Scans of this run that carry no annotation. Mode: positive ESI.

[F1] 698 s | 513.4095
mz  RelativeIntensity
513.4111  999
511.3612  578
413.2645  88
134.0982  86
484.1100  76

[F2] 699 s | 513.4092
mz  RelativeIntensity
513.4119  999
511.3591  535
413.2618  86
511.2707  74
123.9435  60
220.1005  58
285.7371  50

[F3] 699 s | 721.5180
mz  RelativeIntensity
721.5199  999
542.5124  137
284.2967  114
524.5146  107
285.2935  103
719.4838  77
674.8229  71
266.2837  69
497.8456  68
633.4384  68
526.5054  65
543.5325  65
155.0715  64
718.5335  64
184.0718  55

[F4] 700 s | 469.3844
mz  RelativeIntensity
469.3862  999
439.1906  50
467.3328  46

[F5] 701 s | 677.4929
mz  RelativeIntensity
677.4949  999
675.4666  141
279.0835  115
239.0909  71
674.4511  70
297.1034  69
425.2200  66
561.3193  64
149.0972  63
189.0917  61
505.2719  58
621.4276  58
325.1644  56
658.6387  55
422.2355  51
617.4022  50
233.0766  49
211.0962  42

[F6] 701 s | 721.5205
mz  RelativeIntensity
721.5241  999
524.4888  93
717.5381  88
719.4666  86
718.5577  73
525.5059  66
443.2470  61
146.1179  58
702.5196  58
685.4330  55
266.2852  46
720.0114  40
305.1709  38

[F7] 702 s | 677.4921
mz  RelativeIntensity
677.4944  999
239.0913  93
617.3900  80
675.4719  67
115.0850  62
279.0866  52
674.4568  51
673.4703  48
261.1664  44
532.3627  44
662.4808  43
668.4835  43
673.5554  37
449.2095  36
593.2714  34
595.2946  33
207.1010  32
251.0850  32

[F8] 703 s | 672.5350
mz  RelativeIntensity
672.5361  999
669.6513  531
577.2548  393
655.5176  393
227.0591  362
294.2276  362
670.4242  356
670.4918  312
186.0842  306
459.3157  306
279.0852  287
551.3494  287
655.4484  287
670.6875  287
237.0715  275
251.0987  262
610.4614  244

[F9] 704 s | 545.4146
mz  RelativeIntensity
545.4167  999
543.3798  120
526.3862  99
419.2730  68
403.3752  57

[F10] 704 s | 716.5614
mz  RelativeIntensity
716.5623  999
659.4431  333
304.1378  271
699.5386  267
384.7372  234
449.3348  234
244.1048  227
190.1767  220
554.6678  220
700.5441  216
542.5089  201
713.4720  198
524.5090  168
207.1228  161
670.4938  154
573.3969  146
184.0721  139

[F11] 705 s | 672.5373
mz  RelativeIntensity
610.4632  999
233.0758  987
499.3148  916
529.3657  809
670.4280  809
617.3832  725
134.0998  714
423.2166  690
143.0901  678
253.1421  678
165.0983  571
279.0916  571
240.2373  547
670.6219  547
655.5166  511
670.3890  500
669.4327  464
575.5119  452

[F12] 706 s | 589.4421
mz  RelativeIntensity
589.4432  999
193.0493  80
479.2602  77
587.4238  67
503.2434  66
186.0862  64
549.2826  64
211.0597  60
156.0740  55
463.3047  52
215.0908  50
338.2284  48
195.0648  47
480.2763  44
290.1509  41
177.0876  40
213.0784  40
253.0700  40

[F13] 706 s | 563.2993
mz  RelativeIntensity
563.3003  999
435.2534  121
535.2711  119
535.3067  112
461.2376  103
436.2579  84
561.3984  80
560.3728  69
447.2120  62
536.2908  58
489.2545  55
561.3020  52
507.2733  51
517.2644  46
561.4891  44
504.2536  41
403.3618  38
537.2687  37

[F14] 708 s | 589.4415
mz  RelativeIntensity
589.4434  999
503.2476  127
479.2612  107
549.2921  88
480.2695  51
156.0747  47
441.3272  41
309.1270  37
229.0711  37
211.0614  36
177.0904  36
215.0899  34
420.2310  34
213.0722  33
433.2172  33
419.2439  31
377.1901  31
421.2483  31

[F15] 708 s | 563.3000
mz  RelativeIntensity
563.3002  999
535.2764  204
461.2456  97
447.2153  87
536.2848  74
507.2748  74
517.2555  62
435.2453  61
433.1984  60
561.3806  56
534.2628  51
121.0620  45
448.2086  44
526.3219  39
406.2230  37
467.6970  36
434.2472  34
196.1079  34

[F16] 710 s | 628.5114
mz  RelativeIntensity
259.1260  999
427.2935  816
307.1314  779
628.5113  767
121.0992  719
626.4830  634
507.3362  609
376.2175  487
625.3145  487
486.3334  475
612.4873  475
485.3449  463

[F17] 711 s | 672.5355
mz  RelativeIntensity
672.5366  999
421.2505  520
335.2170  491
670.3238  449
578.5071  396
519.2014  378
559.4417  367
177.1312  349
238.0801  349
368.2220  343
366.6895  337
530.3956  337
529.3745  331
655.5172  331
171.0661  301
478.3267  284
227.1247  278
303.1172  242

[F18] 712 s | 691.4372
mz  RelativeIntensity
691.4409  999
688.3196  205
251.0926  174
689.4890  172
688.4813  157
205.0856  149
269.1072  119
223.0973  115
689.3941  104
632.4240  97
687.3237  91
631.4293  87
687.4990  87
175.1095  73
119.0854  72
512.4982  72
579.3237  67
387.8057  66

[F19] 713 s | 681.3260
mz  RelativeIntensity
681.3297  999
593.2756  655
503.2431  283
678.4982  245
549.2839  236
594.2767  228
677.4949  224
679.5018  174
550.2891  120
635.2894  110
504.2480  106
595.2764  62
479.2484  60
575.2585  55
505.2573  50
551.2902  42
239.0898  36
679.2842  35

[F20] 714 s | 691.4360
mz  RelativeIntensity
691.4396  999
251.0907  370
233.0800  168
205.0864  148
688.4819  136
269.1023  131
631.4191  112
252.0950  104
689.4826  78
223.0941  74
519.2903  72
520.2957  71
307.1561  70
633.4178  52
576.3558  52
632.4167  50
464.2278  48
521.3177  48

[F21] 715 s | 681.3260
mz  RelativeIntensity
681.3288  999
593.2744  608
594.2787  265
549.2850  199
503.2461  170
678.4998  119
504.2443  97
677.4921  97
679.4963  91
635.2895  86
575.2634  65
595.2775  52
186.0878  50
550.2911  39
636.2885  38
621.3365  37
678.4423  36
576.2758  36

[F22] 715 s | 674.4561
mz  RelativeIntensity
674.4576  999
671.2693  463
653.2491  390
230.1142  368
250.1473  306
294.1329  295
623.2187  292
266.1348  270
672.2636  237
183.1155  226
294.1819  208
421.2548  193
656.2692  193
594.2326  190
503.2408  179
293.1722  175
549.2885  175
672.4562  171

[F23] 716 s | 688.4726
mz  RelativeIntensity
251.0914  999
688.4766  398
269.1021  330
233.0794  319
631.4171  291
519.2937  224
686.4588  205
205.0844  184
187.0751  163
579.3081  123
252.0958  121
215.0656  113
407.1665  107
459.2686  95
576.3544  86
223.0946  85
207.1029  83
307.1552  80

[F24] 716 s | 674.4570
mz  RelativeIntensity
671.2633  999
674.4577  753
293.1664  443
672.2739  428
477.3101  291
595.2296  284
641.2413  276
594.2252  265
653.5317  254
622.2324  250
187.0493  242
335.2198  238
162.1014  227
655.2408  223
672.3552  223
251.0884  220
309.1981  216
386.2286  216

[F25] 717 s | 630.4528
mz  RelativeIntensity
376.2271  999
485.3407  308
233.1711  294
134.0912  281
628.4467  268
627.4636  232
155.0665  219
171.0561  205
627.3102  183
359.2143  178
344.2018  174
628.5981  174

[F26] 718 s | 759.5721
mz  RelativeIntensity
759.5746  999
647.4503  370
648.4647  129
757.5706  100
256.1286  91
536.3264  69
517.3118  62
757.4508  61
236.1447  58
423.1968  56
535.3204  53

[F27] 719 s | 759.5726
mz  RelativeIntensity
759.5748  999
647.4505  161
648.4600  77
535.3198  60
649.4548  48
524.3758  46
663.4481  46
533.2666  44
536.3158  31
757.4236  31
758.0172  31
406.1951  30
748.4521  29

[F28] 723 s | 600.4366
mz  RelativeIntensity
225.0755  999
545.3836  470
161.0566  369
207.0630  368
179.0683  305
433.2612  302
197.0830  275
189.0520  181
300.1537  171
299.1469  168
411.2723  162
493.2770  162
524.3969  150
412.2773  129
394.2748  124
598.3135  122
488.2959  117
226.0795  112

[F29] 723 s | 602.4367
mz  RelativeIntensity
225.0761  999
161.0595  537
602.4404  532
207.0648  490
433.2527  476
179.0700  449
493.2760  392
545.3812  363
321.1322  283
411.2679  248
189.0537  244
133.0645  198
226.0772  183
299.1508  171
546.3840  166
600.4237  166
197.0785  121
208.0667  109

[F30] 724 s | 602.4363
mz  RelativeIntensity
225.0757  999
602.4398  610
207.0651  582
545.3830  369
433.2586  352
161.0591  337
179.0703  255
600.4153  180
490.3148  172
226.0798  128
546.3829  126
189.0544  122
493.2756  116
321.1332  96
434.2541  95
411.2695  84
133.0657  79
162.0635  70

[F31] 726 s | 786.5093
mz  RelativeIntensity
786.5115  999
346.1602  329
318.1711  184
328.1530  182
726.4863  173
254.1555  123
347.1783  113
705.5530  103
531.2968  99
614.3706  99
491.6748  96
204.1688  95
727.5101  95
272.1687  88
728.5416  86
300.1621  85
616.3912  83
282.1506  80

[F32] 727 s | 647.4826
mz  RelativeIntensity
647.4877  999
645.4868  195
644.4472  131
370.2059  121
97.0107  108
392.2622  101
264.2690  96
644.5347  85
162.1270  78
184.0776  77
282.2853  76
168.1017  74
390.2452  68
155.0725  63
142.0594  58
159.1216  56
373.2285  54
645.5801  54

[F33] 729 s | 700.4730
mz  RelativeIntensity
700.4785  999
526.5135  241
320.1486  238
528.3279  207
640.4555  186
274.1454  185
527.5193  151
508.5113  147
284.2913  138
228.1347  104
302.1415  102
256.1321  100
292.1534  95
242.2437  93
416.2000  92
246.1405  91
321.1581  91
376.2279  91

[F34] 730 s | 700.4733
mz  RelativeIntensity
700.4750  999
320.1462  198
528.3268  130
641.4609  115
256.1308  98
292.1520  96
302.1412  86
529.3361  86
640.4553  86
274.1439  77
589.3478  66
321.1508  61
508.5047  59
257.1388  57
588.3508  56
526.5135  55
476.2271  51
284.1265  51

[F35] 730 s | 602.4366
mz  RelativeIntensity
602.4381  999
600.4202  209
490.3103  180
225.0810  127
493.2734  113
207.0725  93
491.3138  84
433.2345  79
411.2827  74
360.1724  68
337.2131  66
378.1856  63
221.0844  62
377.1875  60
431.3324  60
155.0693  58
321.1783  57
262.9630  56

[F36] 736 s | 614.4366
mz  RelativeIntensity
614.4380  999
502.3115  286
390.1859  124
503.3176  110
361.2413  61
446.2439  60
559.3770  58
360.2403  55
221.0386  52
300.7275  43
504.3044  43
523.6700  42
552.4077  41
130.8523  40
239.0784  37
612.4987  34
611.3190  33
334.1251  32

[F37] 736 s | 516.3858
mz  RelativeIntensity
516.3836  999
181.0463  599
255.1207  438
295.1104  389
109.0632  333
256.1251  307
199.0632  262
407.1858  254
166.0668  247
349.2943  236
137.0600  228
137.0426  198
438.8967  198
407.2274  161
133.0841  157
181.0862  157
153.0534  142

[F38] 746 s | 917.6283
mz  RelativeIntensity
917.6251  999
351.1112  227
914.6583  204
857.6187  172
914.6063  148
625.2104  143
189.0896  137
915.6737  132
333.0960  130
677.9865  129
801.5377  117
501.3054  114
288.0933  101
858.6107  100
803.4758  98
259.0963  97
215.0723  95
307.0829  95

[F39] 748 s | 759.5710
mz  RelativeIntensity
759.5739  999
647.4488  377
648.4576  200
757.5471  145
756.6198  60
423.1931  58
278.1400  43
535.3299  41
663.4611  38
756.5660  38
501.3974  37
584.5067  37
166.0859  36
492.3476  36
536.3173  36
248.0921  35
650.4634  32
755.5242  31

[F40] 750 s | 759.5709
mz  RelativeIntensity
759.5728  999
647.4452  234
535.3229  119
500.4052  65
756.6227  53
307.2155  51
647.5112  51
648.4559  49
343.2699  47
757.5417  47
215.0995  46
252.1468  46
756.5285  46
700.6061  41
424.1989  38
368.2638  35
446.3243  35
591.4899  32

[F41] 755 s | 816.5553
mz  RelativeIntensity
816.5621  999
323.1154  815
305.1026  510
756.5345  467
259.0941  409
814.5574  324
813.5565  278
759.4968  237
306.1287  232
249.1140  225
814.6694  208
287.0889  203
264.0763  201
813.6447  198
361.1520  194
380.1863  186
538.2526  184
699.4823  169

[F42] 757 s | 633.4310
mz  RelativeIntensity
633.4319  999
521.3051  219
631.4355  166
524.3380  158
630.4177  117
631.5320  115
449.2513  113
523.3232  103
522.3001  101
409.1925  88
526.2908  82
230.0207  80
325.2902  78
356.2175  76
228.8578  75
522.3417  71
466.2513  63
631.4966  54

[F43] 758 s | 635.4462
mz  RelativeIntensity
635.4482  999
633.4316  450
523.3248  282
521.3081  182
632.4857  110
524.3245  109
412.1974  91
409.1819  60
353.2245  57
376.2301  56
465.2460  56
393.1929  54
384.4177  49
122.1324  48
324.3661  46
562.3766  45
129.0726  45
268.3047  45

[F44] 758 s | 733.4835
mz  RelativeIntensity
733.4854  999
279.0851  185
621.3561  140
622.3629  102
207.1061  89
673.4675  70
280.0873  65
297.0981  65
235.0936  63
730.5254  63
561.3389  60
731.5069  49
347.2089  48
449.2068  45
141.0564  44
205.0869  43
729.4664  41
251.0988  40

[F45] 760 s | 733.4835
mz  RelativeIntensity
733.4847  999
279.0876  161
561.3419  125
673.4654  106
621.3701  87
297.0966  75
235.0959  72
207.1019  67
730.5253  60
674.4666  60
189.0903  55
261.0743  53
622.3655  48
251.0900  47
233.0800  43
217.0848  43
731.5131  40
215.0711  37

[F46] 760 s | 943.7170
mz  RelativeIntensity
943.7171  999
426.1684  135
611.1649  83
941.5911  63
146.1185  60
940.6228  58
387.3203  50
670.1811  50
831.5948  50
155.1039  49
832.5987  48
940.5077  44
427.1567  41
939.6144  41
307.0831  39
313.1723  39
320.1348  37
554.3704  37

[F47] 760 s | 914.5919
mz  RelativeIntensity
914.5971  999
351.1055  215
912.6584  192
858.6164  190
400.1726  174
625.2288  172
856.5784  150
857.5975  150
418.1840  142
855.5920  139
378.1894  137
912.7255  135
227.2051  132
747.4948  132
495.3462  127
591.2526  127
380.1751  125
334.0992  115

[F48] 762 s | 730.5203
mz  RelativeIntensity
730.5201  999
279.0856  939
673.4612  702
561.3411  554
297.0930  440
618.3914  394
674.4688  371
207.1031  286
617.4035  285
233.0804  274
251.0918  271
621.3610  267
280.0894  225
261.0750  219
728.5071  192
235.0981  181
727.5263  169
353.1600  168

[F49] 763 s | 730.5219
mz  RelativeIntensity
279.0878  999
730.5255  796
673.4657  466
297.0969  355
561.3406  318
728.5085  297
233.0787  248
618.4052  235
280.0902  234
674.4691  223
207.1022  202
449.2195  199
251.0942  197
235.1010  186
505.2799  176
205.0885  156
217.0870  154
261.0764  146

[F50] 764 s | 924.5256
mz  RelativeIntensity
625.2222  999
921.5255  894
922.0066  619
626.2198  582
922.5349  575
628.2159  350
643.2301  336
645.2335  301
642.2163  261
923.0164  257
627.2167  233
644.2350  227
924.5312  163
903.5032  159
593.1931  156
920.6270  156
905.5161  149
566.2145  148

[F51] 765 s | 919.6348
mz  RelativeIntensity
625.2200  999
917.6278  785
916.6117  550
626.2230  337
915.5967  279
627.2207  225
643.2322  220
644.2306  207
642.2217  189
565.2046  172
583.2111  141
645.2211  140
593.1989  136
594.2058  134
351.1110  133
628.2282  127
360.1808  117
595.1965  110

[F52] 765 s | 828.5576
mz  RelativeIntensity
828.5634  999
306.1139  343
334.1638  197
374.1568  147
770.5467  130
260.1656  121
718.4542  105
306.1735  96
719.4606  93
769.5323  91
657.4129  85
288.1583  84
391.2071  84
716.4318  84
656.4100  80
768.5446  78
302.1750  76
328.1544  70

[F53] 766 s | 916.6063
mz  RelativeIntensity
916.6141  999
914.5972  889
625.2207  808
593.1951  358
626.2264  352
643.2302  286
321.1294  217
903.5240  186
913.6291  182
351.1107  155
583.2025  144
360.1818  127
333.0946  126
904.5171  125
396.1954  122
582.2032  122
680.4759  107
855.5735  106

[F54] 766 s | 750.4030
mz  RelativeIntensity
709.3790  999
711.3764  723
710.3837  484
712.3819  294
354.2421  160
693.3380  117
748.5513  73
223.0953  72
747.5172  71
355.2462  65
748.5113  55
356.1782  48
512.2659  47
160.0493  46
495.2876  46
135.1164  44
655.3051  43
694.3398  37

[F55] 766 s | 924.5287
mz  RelativeIntensity
625.2234  999
921.5259  676
922.5290  590
627.2150  439
922.0103  417
626.2210  379
644.2253  367
924.5308  290
643.2316  252
903.5202  211
628.2213  207
593.1882  151
645.2245  150
594.1981  147
565.1932  129
583.2106  114
904.5308  114
585.2117  97

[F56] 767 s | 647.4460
mz  RelativeIntensity
647.4471  999
535.3225  220
423.1983  151
229.0676  89
211.0611  80
645.4921  79
536.3306  73
190.1280  71
193.0486  67
286.1449  65
587.4236  62
264.2686  62
149.0608  61
304.1502  59
322.1654  57
475.3020  51
644.5742  48
147.0426  45

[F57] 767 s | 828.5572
mz  RelativeIntensity
828.5579  999
295.1205  193
768.5414  188
306.1129  175
334.1631  126
374.1624  111
718.4456  98
771.5639  93
770.5568  87
658.4174  81
302.1790  76
352.1678  75
769.5435  74
260.1663  71
544.2843  67
261.1654  66
304.1491  63
825.5983  62

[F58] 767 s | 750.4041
mz  RelativeIntensity
709.3796  999
711.3802  536
710.3827  444
712.3835  200
713.3829  64
748.5280  55
747.5170  53
693.3480  51
695.3561  41
631.4345  27
693.4753  25
354.2490  24
381.1541  23
521.2043  23
694.3484  23
747.6593  21
654.3268  20
714.3875  20

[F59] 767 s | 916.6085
mz  RelativeIntensity
916.6118  999
625.2203  727
914.5980  439
643.2319  271
626.2179  248
593.2034  181
378.1918  171
858.5864  167
857.6116  157
565.2057  146
644.2230  145
323.1082  141
321.1311  137
351.1078  126
342.1725  118
583.2063  118
442.2120  114
860.6313  114

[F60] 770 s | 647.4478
mz  RelativeIntensity
647.4504  999
535.3232  180
536.3274  67
423.1990  52
537.3382  22
591.3840  21
538.3341  13
479.2569  13
424.2036  13
461.2458  12
645.5372  10
213.0771  10
349.1201  10
252.2637  10
632.6461  9
405.1888  9
139.0741  9
335.2142  9

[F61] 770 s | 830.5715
mz  RelativeIntensity
830.5740  999
828.5631  658
295.1194  242
334.1637  180
770.5536  137
277.1087  124
306.1689  124
771.5677  117
270.1577  116
598.4065  108
769.5427  102
719.4789  101
306.1225  93
259.0950  81
337.1320  81
316.1496  80
233.1169  71
352.1785  70

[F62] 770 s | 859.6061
mz  RelativeIntensity
859.6091  999
581.3137  373
582.3156  229
580.3109  185
857.5966  172
801.5486  157
308.0943  150
802.5445  120
549.2441  117
857.6536  112
856.5918  108
313.2759  94
583.3079  94
412.2670  91
734.8879  83
816.8079  83
495.5726  80
333.0991  79

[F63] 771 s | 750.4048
mz  RelativeIntensity
709.3811  999
711.3800  483
710.3826  417
712.3818  196
747.5015  77
748.5066  54
713.3849  43
251.0913  31
693.3457  29
694.3492  21

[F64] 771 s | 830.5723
mz  RelativeIntensity
830.5739  999
828.5563  277
770.5496  146
334.1637  126
658.4304  85
295.1183  82
719.4698  80
288.1590  75
270.1510  70
771.5507  66
352.1721  65
332.1463  59
277.1090  58
374.1656  57
486.2772  54
598.4124  49
306.1725  48
316.1526  46

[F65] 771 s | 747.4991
mz  RelativeIntensity
709.3807  999
710.3830  428
711.3803  226
747.5020  166
251.0908  58
693.3501  34
712.3829  31
744.5357  31
205.0849  30
575.3527  21

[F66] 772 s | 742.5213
mz  RelativeIntensity
742.5219  999
251.0903  677
205.0856  252
269.1045  252
233.0824  185
631.3930  185
687.4839  177
630.3994  170
632.4102  150
575.3548  141
223.0940  125
635.3738  120
189.0969  115
739.6262  114
740.7003  110
464.2315  95
207.1375  93
234.1501  90

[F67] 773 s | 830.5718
mz  RelativeIntensity
830.5750  999
828.5583  168
334.1644  160
277.1067  142
658.4338  118
306.1724  113
771.5525  96
770.5486  89
288.1612  84
352.1794  72
316.1560  70
719.4696  65
295.1189  62
718.4556  58
235.1712  57
768.5350  44
152.1093  43
305.1747  43

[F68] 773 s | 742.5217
mz  RelativeIntensity
742.5231  999
251.0917  853
575.3531  361
269.1021  259
687.4829  197
630.3973  192
205.0854  190
635.3813  181
233.0825  164
381.2291  146
632.4118  145
684.5225  144
308.1492  136
515.3355  127
262.1430  101
317.1703  99
223.0967  85
518.2733  85

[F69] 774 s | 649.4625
mz  RelativeIntensity
649.4657  999
647.4506  712
213.0771  369
535.3212  182
477.3193  178
537.3386  158
589.4372  149
423.2027  138
536.3252  126
149.0625  104
365.1909  74
441.2928  66
195.0656  61
264.2667  59
590.4421  58
347.1767  57
167.0690  56
177.0578  48

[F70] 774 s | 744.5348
mz  RelativeIntensity
709.3824  999
251.0921  607
744.5404  455
742.5253  308
269.1027  273
687.4811  225
635.3723  193
233.0806  181
205.0871  171
575.3557  160
308.1495  111
223.0965  107
463.2301  91
572.3947  83
684.5267  82
460.2760  69
381.2314  65
576.3574  61

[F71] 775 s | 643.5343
mz  RelativeIntensity
643.5398  999
373.2853  865
535.3233  865
391.2846  774
641.3376  743
423.1969  719
640.5977  609
213.0744  585
211.0615  554
147.1183  524
390.2518  463
279.1599  439
641.5519  439
193.0538  420
441.2941  420
291.1107  414
392.2828  414
347.1737  402

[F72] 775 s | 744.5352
mz  RelativeIntensity
709.3820  999
251.0924  588
269.1030  541
744.5383  452
687.4819  254
233.0808  175
575.3555  144
205.0861  135
742.5252  131
187.0745  99
223.0957  93
308.1504  83
688.4830  79
627.4628  76
270.1051  70
684.5160  69
252.0964  59
572.3945  59

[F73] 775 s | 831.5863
mz  RelativeIntensity
831.5897  999
828.5526  215
277.1062  130
334.1679  120
770.5521  119
829.5771  112
486.2795  96
295.1184  82
270.1595  76
259.1052  74
278.1116  69
658.4301  65
169.1039  63
288.1566  62
719.4820  62
289.1652  59
332.1533  57
829.6992  54

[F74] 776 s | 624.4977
mz  RelativeIntensity
368.2616  999
369.2643  240
340.3611  109
624.4982  89
112.0243  79
211.0598  71
370.2649  70
622.5949  68
213.0737  66
340.2297  65
295.2190  60
312.2948  59
254.2421  58
216.7532  53
341.3617  53
621.5294  53
312.2350  52
105.0003  51

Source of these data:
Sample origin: Cyanobacteria
Mass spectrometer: maXis
Preparation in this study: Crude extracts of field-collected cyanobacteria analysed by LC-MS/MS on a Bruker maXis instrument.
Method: maXis LC-MS/MS
Material: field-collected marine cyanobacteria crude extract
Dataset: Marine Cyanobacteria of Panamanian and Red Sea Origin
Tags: cyanobacteria
